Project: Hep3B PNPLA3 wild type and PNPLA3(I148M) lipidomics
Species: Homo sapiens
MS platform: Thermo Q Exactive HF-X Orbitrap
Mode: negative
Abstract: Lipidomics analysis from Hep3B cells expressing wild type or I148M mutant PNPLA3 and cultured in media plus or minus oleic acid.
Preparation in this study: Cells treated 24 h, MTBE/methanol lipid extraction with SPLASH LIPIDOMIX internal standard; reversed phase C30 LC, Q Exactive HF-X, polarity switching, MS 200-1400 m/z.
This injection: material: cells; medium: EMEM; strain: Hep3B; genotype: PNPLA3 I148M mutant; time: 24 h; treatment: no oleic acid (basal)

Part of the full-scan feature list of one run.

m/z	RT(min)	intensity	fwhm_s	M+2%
380.0825	0.82	1.1e5	5	-
357.0552	0.82	6.8e4	5	-
302.0661	0.82	4.7e4	6	-
207.8363	0.83	3.0e5	3	-
215.8682	0.83	9.8e4	3	-
217.8652	0.83	7.4e4	3	-
241.9949	0.86	1.8e5	7	-
267.0735	0.86	1.7e5	9	-
306.9191	0.86	1.4e5	4	-
238.9314	0.86	1.3e5	4	-
243.0619	0.86	1.0e5	10	-
231.9919	0.86	8.8e4	6	-
217.9761	0.86	7.7e4	6	-
374.9066	0.86	7.6e4	4	-
578.8692	0.86	6.9e4	8	-
289.0678	0.86	6.5e4	9	-
442.8938	0.86	6.3e4	4	-
510.8812	0.86	5.7e4	6	-
308.9160	0.86	4.3e4	4	-
646.8567	0.86	4.0e4	8	-
384.9354	0.88	2.7e5	6	-
312.0950	0.88	2.1e5	12	-
202.9284	0.88	1.8e5	6	-
452.9227	0.88	1.7e5	8	-
520.9101	0.88	1.3e5	7	-
226.9657	0.88	1.1e5	7	-
298.9429	0.88	1.1e5	6	-
369.0438	0.88	1.0e5	7	-
264.9344	0.88	6.4e4	6	-
214.0482	0.88	5.3e4	8	-
294.9531	0.88	5.1e4	7	-
332.9218	0.88	4.7e4	4	-
302.1011	0.88	4.1e4	5	-
569.0946	0.89	2.6e5	10	10
248.9021	0.89	1.5e5	7	-
588.8976	0.89	1.2e5	8	-
656.8855	0.89	8.8e4	7	-
249.0224	0.89	6.8e4	7	-
724.8735	0.89	6.0e4	8	-
889.1666	0.91	4.7e4	5	-
259.0976	0.91	4.5e4	9	-
213.0554	0.91	4.3e4	15	-
251.0959	0.92	6.9e4	6	-
792.8600	0.92	4.0e4	7	-
242.9433	0.94	1.7e5	14	-
351.1239	0.94	1.3e5	5	-
222.8778	0.94	9.5e4	10	-
238.0719	0.94	8.2e4	6	-
219.8783	0.94	7.6e4	10	-
335.1289	0.94	7.0e4	7	-
220.8771	0.94	6.4e4	10	-
239.0922	0.94	5.2e4	9	-
257.0820	0.94	5.1e4	7	-
211.0761	0.94	4.6e4	5	-
221.8783	0.94	4.2e4	9	-
411.1602	0.96	3.4e5	10	5
447.1343	0.96	1.9e5	8	-
333.1132	0.96	1.6e5	9	-
543.0732	0.96	1.2e5	7	-
623.2442	0.96	8.1e4	8	-
439.1553	0.96	6.5e4	8	-
216.8792	0.96	5.4e4	9	-
304.1093	0.96	5.1e4	7	-
575.1086	0.96	3.9e4	4	-
242.1760	0.97	2.4e5	8	-
517.2021	0.97	1.4e5	9	13
419.1112	0.97	1.2e5	11	-
211.0972	0.97	1.1e5	8	-
922.4809	0.97	9.4e4	11	22
229.0867	0.97	4.7e4	8	-
473.1815	0.99	1.4e5	8	-
285.0769	0.99	1.1e5	8	-
525.1532	0.99	7.2e4	12	-
221.0816	0.99	4.9e4	8	-
489.1766	0.99	4.8e4	8	-
445.1869	1.00	6.6e4	8	-
266.9888	1.00	4.7e4	7	-
491.1924	1.02	2.2e5	10	-
295.1550	1.02	1.2e5	9	-
446.9057	1.02	4.1e4	39	-
378.9184	1.04	4.9e4	101	-
433.1403	1.06	3.3e5	7	7
258.0771	1.06	1.3e5	8	-
559.1796	1.06	4.1e4	7	-
505.0488	1.08	7.7e4	6	-
423.1637	1.11	1.8e5	8	-
401.1791	1.11	1.1e5	7	-
459.2025	1.11	9.6e4	10	-
365.1069	1.13	1.6e5	6	9
210.8836	1.13	8.6e4	12	-
236.1052	1.13	7.7e4	9	-
212.8814	1.13	5.9e4	11	-
297.1195	1.13	5.4e4	7	-
527.1902	1.13	4.1e4	10	-
239.0671	1.14	5.4e4	6	-
404.1503	1.14	4.3e4	10	-
214.3826	1.14	4.0e4	10	-
297.1529	1.16	2.1e5	6	8
300.0965	1.16	2.0e5	254	-
271.0160	1.16	2.0e5	11	-
407.1686	1.16	1.8e5	7	-
232.9863	1.16	1.7e5	10	-
384.9353	1.16	1.1e5	9	-
221.1544	1.16	5.5e4	9	-
499.1721	1.16	5.1e4	9	-
532.2614	1.16	4.5e4	8	-
239.1286	1.17	2.5e5	8	-
475.1973	1.17	6.1e4	21	-
579.0672	1.19	5.1e4	9	-
235.1701	1.19	4.3e4	10	-
236.1415	1.20	5.0e4	10	-
356.0752	1.22	1.7e5	7	-
387.2865	1.22	1.7e5	8	-
308.0751	1.23	8.9e4	8	-
241.1443	1.25	4.7e4	8	-
232.9316	1.27	4.4e4	4	-
279.1635	1.27	4.0e4	8	-
243.1600	1.28	4.1e4	9	-
293.1396	1.33	1.2e5	11	-
278.1399	1.33	4.3e4	12	-
353.2005	1.35	2.1e5	9	5
502.1486	1.43	8.5e4	12	-
388.1555	1.44	1.7e5	12	4
280.1555	1.46	6.7e4	10	-
233.1544	1.46	4.0e4	9	-
279.1637	1.52	4.7e4	7	-
586.3151	1.54	4.3e4	7	-
481.2574	1.55	6.9e4	7	-
498.2627	1.57	7.5e4	7	-
619.2889	1.57	7.3e4	6	-
315.2540	1.60	6.2e4	16	-
415.3179	1.62	5.6e4	7	-
353.2004	1.63	3.1e5	7	-
221.1544	1.65	5.0e4	10	-
346.1449	1.65	4.2e4	11	-
397.2265	1.71	1.9e5	6	-
433.1809	1.72	4.9e4	13	-
452.2784	1.74	6.9e4	7	-
391.2855	1.76	1.4e5	9	-
424.2470	1.76	1.4e5	6	-
441.2528	1.76	1.0e5	6	-
485.2791	1.77	6.1e4	6	-
612.3308	1.77	5.9e4	12	-
437.2907	1.77	5.2e4	10	-
231.9314	1.79	3.9e5	5	-
249.9780	1.81	2.5e5	4	-
524.2783	1.81	2.3e5	7	8
233.9303	1.81	8.0e4	4	-
207.9308	1.81	7.8e4	5	-
222.8779	1.81	5.7e4	12	-
511.1832	1.84	6.4e4	14	16
250.1447	1.85	1.2e5	10	-
588.3308	1.87	1.2e5	12	-
478.2941	1.87	8.7e4	11	-
450.2627	1.88	3.7e5	8	3
564.3308	1.93	8.7e4	24	-
552.2736	1.95	7.4e4	8	-
471.2670	1.96	1.1e5	8	-
476.2784	1.96	6.7e4	8	-
391.1591	2.01	5.3e4	10	-
323.1716	2.03	4.4e4	10	-
528.2733	2.06	7.6e4	7	-
483.2730	2.07	2.4e5	7	6
526.3151	2.09	2.2e5	8	5
264.1606	2.14	1.6e5	18	-
438.2627	2.14	6.5e4	6	-
339.1999	2.15	2.0e5	17	5
337.2055	2.15	1.6e5	8	-
597.3047	2.17	6.5e4	7	-
378.1535	2.17	4.5e4	15	-
552.3309	2.23	1.1e5	10	-
451.1258	2.25	1.3e5	7	13
383.1384	2.26	5.8e4	12	-
464.2781	2.28	7.3e4	8	-
590.3467	2.33	5.5e4	19	-
381.2317	2.37	1.4e5	5	-
417.1720	2.45	7.3e4	6	-
699.3807	2.45	6.3e4	6	-
363.1851	2.45	6.1e4	6	-
381.1954	2.46	1.4e5	7	-
425.2579	2.48	8.5e4	7	-
210.9687	2.49	8.2e4	58	-
376.0675	2.52	4.7e4	5	-
278.1762	2.52	4.1e4	10	-
214.3782	2.54	1.1e5	6	-
401.0826	2.54	6.0e4	19	-
676.3056	2.55	8.8e4	12	-
540.5558	2.55	6.9e4	10	-
344.9787	2.55	5.1e4	8	-
1035.6635	2.57	1.4e5	6	-
670.2884	2.57	1.0e5	8	-
207.0883	2.57	4.5e4	5	-
299.9190	2.58	2.8e5	16	-
255.2328	2.58	1.6e5	10	-
214.3812	2.58	1.5e5	14	-
210.8836	2.58	1.1e5	7	-
212.8813	2.58	1.0e5	11	-
407.1687	2.58	5.7e4	13	-
233.9303	2.58	5.3e4	21	-
302.8279	2.58	5.2e4	10	-
220.8771	2.58	4.6e4	10	-
947.6108	2.60	9.7e4	8	-
359.0708	2.60	5.1e4	22	-
206.9722	2.61	1.3e5	26	-
582.2362	2.61	6.6e4	5	-
248.9526	2.61	6.6e4	5	-
520.2657	2.63	2.4e5	6	-
588.2530	2.63	6.1e4	5	-
256.9550	2.63	4.6e4	20	-
329.0325	2.64	1.2e5	39	-
321.2102	2.64	1.0e5	7	-
515.2626	2.64	9.4e4	12	-
314.1122	2.64	8.0e4	253	-
430.0689	2.64	4.5e4	14	-
212.9787	2.66	3.3e5	26	-
1068.7222	2.67	6.7e4	9	-
302.8316	2.67	5.1e4	16	-
348.9539	2.67	4.6e4	28	-
441.2470	2.69	1.0e5	11	-
326.1876	2.69	4.4e4	34	-
641.3775	2.70	2.7e5	11	-
275.0763	2.70	9.7e4	30	-
703.3481	2.70	7.5e4	7	-
777.3524	2.70	5.9e4	7	-
207.0883	2.70	5.8e4	10	-
599.2178	2.72	7.1e4	8	-
573.6435	2.72	5.5e4	6	-
634.3337	2.73	8.6e4	13	-
709.3654	2.73	7.5e4	10	-
512.3627	2.75	8.9e4	11	-
638.3675	2.75	6.5e4	12	-
301.0999	2.75	4.2e4	14	-
229.1441	2.75	4.1e4	12	-
387.1031	2.75	4.1e4	14	-
271.0160	2.76	1.7e5	28	-
232.9863	2.76	1.6e5	28	-
288.2927	2.76	7.7e4	7	-
621.3121	2.76	7.2e4	5	-
1006.6866	2.76	6.6e4	5	-
423.2753	2.76	6.3e4	13	-
569.3551	2.76	6.2e4	8	-
553.3251	2.78	1.3e5	6	-
281.2487	2.78	7.0e4	11	-
242.9946	2.78	4.8e4	12	-
546.2813	2.80	1.5e5	8	-
214.3785	2.80	9.2e4	10	-
491.2624	2.83	1.5e5	12	-
728.4364	2.91	4.2e4	10	-
681.2970	2.94	4.1e4	7	-
555.1549	2.96	4.3e4	15	-
339.2328	2.97	9.6e4	12	-
524.3358	3.02	1.7e5	13	-
436.2833	3.10	1.6e5	7	-
599.3205	3.12	3.0e5	6	8
666.3991	3.12	4.9e4	22	-
511.3042	3.15	9.6e4	8	-
526.3517	3.16	1.4e5	11	7
494.3253	3.19	6.5e4	12	-
438.2992	3.19	6.3e4	7	-
271.2280	3.23	1.3e5	7	-
365.2368	3.24	4.4e4	7	-
537.3201	3.24	4.2e4	8	-
466.2938	3.26	3.6e5	8	4
462.2993	3.27	4.9e4	9	-
552.3675	3.30	4.6e4	12	-
580.3623	3.32	8.5e4	12	-
664.4199	3.32	5.3e4	9	-
492.3097	3.38	9.4e4	8	-
599.2180	3.46	6.5e4	9	20
327.2330	3.49	1.6e5	10	-
297.2435	3.49	4.3e4	21	-
555.1551	3.61	8.4e4	8	17
253.2171	3.68	5.6e4	8	-
353.1427	3.68	5.6e4	12	-
514.8931	3.72	4.0e4	52	-
446.9056	3.75	4.3e4	73	-
303.2329	3.79	9.6e4	12	-
695.4338	3.83	1.0e5	21	-
443.2624	3.84	7.7e4	8	-
375.2753	3.84	4.0e4	8	-
694.4302	3.88	2.3e5	25	-
214.3769	3.91	7.0e4	5	-
908.2993	3.91	4.7e4	12	-
720.4461	3.93	8.8e4	18	-
207.0882	3.94	5.3e4	14	-
632.3930	3.94	4.8e4	9	-
555.1547	3.96	1.1e5	6	-
772.3240	3.96	7.8e4	13	-
568.6232	3.96	4.5e4	8	-
636.3494	3.98	3.8e5	12	-
299.9189	3.98	1.2e5	17	-
834.2948	3.98	5.9e4	9	-
766.3073	3.98	5.3e4	17	-
1091.7239	3.99	1.4e5	7	-
568.1118	3.99	8.1e4	11	-
698.3203	3.99	7.6e4	12	-
572.3308	3.99	6.0e4	12	-
564.4345	3.99	6.0e4	11	-
704.3373	4.00	1.4e5	11	-
568.5998	4.00	5.6e4	9	-
280.9829	4.00	4.1e4	12	-
1003.6736	4.02	1.2e5	7	-
348.9539	4.02	6.2e4	24	-
568.1221	4.02	5.2e4	11	-
594.3411	4.02	4.0e4	9	-
283.2641	4.04	1.2e5	9	-
214.3799	4.04	1.1e5	16	-
233.9302	4.04	4.9e4	16	-
359.0709	4.04	4.6e4	18	-
344.9789	4.04	4.5e4	24	-
480.5127	4.04	4.4e4	6	-
302.8326	4.04	4.4e4	15	-
430.0690	4.04	4.3e4	15	-
548.2971	4.05	3.6e5	8	-
212.9787	4.05	3.4e5	24	-
469.2780	4.05	2.2e5	14	-
271.0159	4.05	1.9e5	33	-
401.2905	4.05	1.3e5	9	-
610.2673	4.05	8.2e4	8	-
678.2549	4.05	7.5e4	5	-
961.6254	4.05	6.5e4	5	-
477.2565	4.05	6.4e4	6	-
401.0824	4.05	4.4e4	22	-
616.2841	4.07	8.4e4	8	-
264.9343	4.07	5.3e4	18	-
534.3563	4.07	4.7e4	12	-
232.9863	4.08	2.0e5	31	-
384.9352	4.08	1.5e5	23	-
387.1029	4.08	4.7e4	22	-
578.3464	4.27	4.5e4	19	-
828.4059	4.35	4.9e4	19	12
582.3778	4.53	7.4e4	14	-
494.3254	4.61	4.4e4	9	-
552.3673	4.75	8.4e4	15	-
464.3144	4.80	3.0e5	8	-
582.3777	4.92	1.9e5	14	-
554.3828	4.92	8.1e4	17	-
299.2591	4.92	7.1e4	8	-
466.3302	4.94	7.0e4	8	-
494.3253	5.00	1.1e5	6	-
635.4167	5.17	1.1e5	7	-
214.3797	5.17	4.5e4	7	-
271.0160	5.28	1.6e5	28	-
239.0922	5.28	4.9e4	19	-
372.9014	5.28	4.3e4	21	-
355.1582	5.30	1.3e5	14	11
446.9056	5.30	8.6e4	26	-
371.1529	5.30	7.1e4	13	-
400.1558	5.30	6.1e4	14	-
576.8633	5.30	4.3e4	25	-
255.2328	5.31	2.2e5	7	-
293.1758	5.31	1.5e5	17	-
473.2825	5.31	1.1e5	17	-
440.8886	5.31	5.2e4	20	-
508.8759	5.31	4.7e4	24	-
861.5926	5.33	1.8e5	19	-
316.9477	5.33	1.5e5	21	-
481.3324	5.33	7.9e4	16	-
304.9139	5.34	6.4e4	24	-
210.8836	5.34	5.8e4	16	-
344.9790	5.34	4.6e4	25	-
274.9768	5.38	4.2e4	18	-
742.6321	5.39	1.6e5	24	-
214.3822	5.39	6.3e4	21	-
715.6131	5.41	7.5e4	19	-
407.1687	5.41	4.4e4	18	-
841.6239	5.41	4.1e4	19	-
232.9863	5.42	2.2e5	25	-
737.5804	5.42	9.8e4	23	-
727.6482	5.42	5.3e4	15	-
362.9417	5.42	4.6e4	22	-
221.1543	5.42	4.2e4	19	-
426.1716	5.43	9.8e4	11	-
327.2540	5.43	9.5e4	13	-
735.5819	5.45	2.4e5	23	-
514.8929	5.45	1.1e5	19	-
264.9344	5.45	9.2e4	23	-
743.6356	5.45	8.6e4	20	-
760.5859	5.45	4.9e4	25	-
299.9189	5.45	4.3e4	9	-
650.8680	5.45	4.0e4	15	-
725.6417	5.47	3.9e5	17	-
212.9788	5.47	3.4e5	27	-
811.5823	5.47	1.8e5	24	-
310.9311	5.47	9.4e4	26	-
743.5948	5.47	7.8e4	17	-
452.9228	5.47	6.6e4	20	-
829.5927	5.47	5.5e4	18	-
409.3110	5.47	5.0e4	16	-
618.8511	5.47	4.0e4	18	-
378.9183	5.48	1.2e5	25	-
397.1686	5.48	1.1e5	12	-
520.9099	5.48	7.6e4	22	-
294.9501	5.48	7.5e4	24	-
582.8805	5.48	6.3e4	9	-
758.5883	5.48	5.9e4	24	-
300.9751	5.48	5.4e4	20	-
637.4326	5.48	5.1e4	6	-
862.5944	5.48	4.1e4	22	-
381.1739	5.50	2.1e5	12	-
